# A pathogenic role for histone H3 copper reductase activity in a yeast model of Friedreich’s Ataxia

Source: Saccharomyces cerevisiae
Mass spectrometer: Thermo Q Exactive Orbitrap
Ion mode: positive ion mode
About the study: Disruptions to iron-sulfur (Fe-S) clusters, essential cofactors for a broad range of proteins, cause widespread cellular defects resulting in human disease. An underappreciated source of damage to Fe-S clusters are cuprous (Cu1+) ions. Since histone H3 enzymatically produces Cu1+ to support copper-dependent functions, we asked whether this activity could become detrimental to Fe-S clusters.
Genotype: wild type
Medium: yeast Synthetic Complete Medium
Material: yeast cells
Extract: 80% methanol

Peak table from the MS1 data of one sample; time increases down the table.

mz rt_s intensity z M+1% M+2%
415.2108 774 3.2e4 - - -
105.0743 774 3.1e4 - - -
426.2397 774 2.7e4 - - -
148.0425 774 2.7e4 - - -
92.0710 774 2.6e4 - - -
256.2744 774 2.6e4 - - -
168.0768 774 2.5e4 - - -
120.1021 774 2.1e4 - - -
251.1348 774 2.1e4 - - -
111.0749 774 1.3e4 - - -
212.1776 777 1.7e5 - - -
169.0944 777 1.4e5 - - -
74.0607 777 6.1e4 - - -
144.1019 777 5.0e4 - - -
212.1158 777 4.3e4 - - -
156.1285 777 3.2e4 - - -
215.1024 777 3.2e4 - - -
159.0763 777 2.8e4 - - -
256.0929 777 2.6e4 - - -
244.1402 777 2.3e4 - - -
192.0327 777 2.0e4 - - -
360.1956 777 1.9e4 - - -
212.0513 781 8.1e4 - - -
133.0794 781 3.0e4 - - -
175.1875 781 2.2e4 - - -
180.0864 781 2.0e4 - - -
267.0589 781 2.0e4 - - -
237.0809 781 1.7e4 - - -
202.1071 781 1.4e4 - - -
175.1498 784 1.5e5 - - -
173.1094 784 3.7e4 - - -
156.0833 784 3.3e4 - - -
353.2064 784 2.5e4 - - -
190.0498 784 1.8e4 - - -
156.1383 784 1.6e4 - - -
120.0680 784 1.4e4 - - -
228.2321 784 1.3e4 - - -
126.0662 784 1.3e4 - - -
175.0907 787 2.0e5 - - -
147.0662 787 5.3e4 - - -
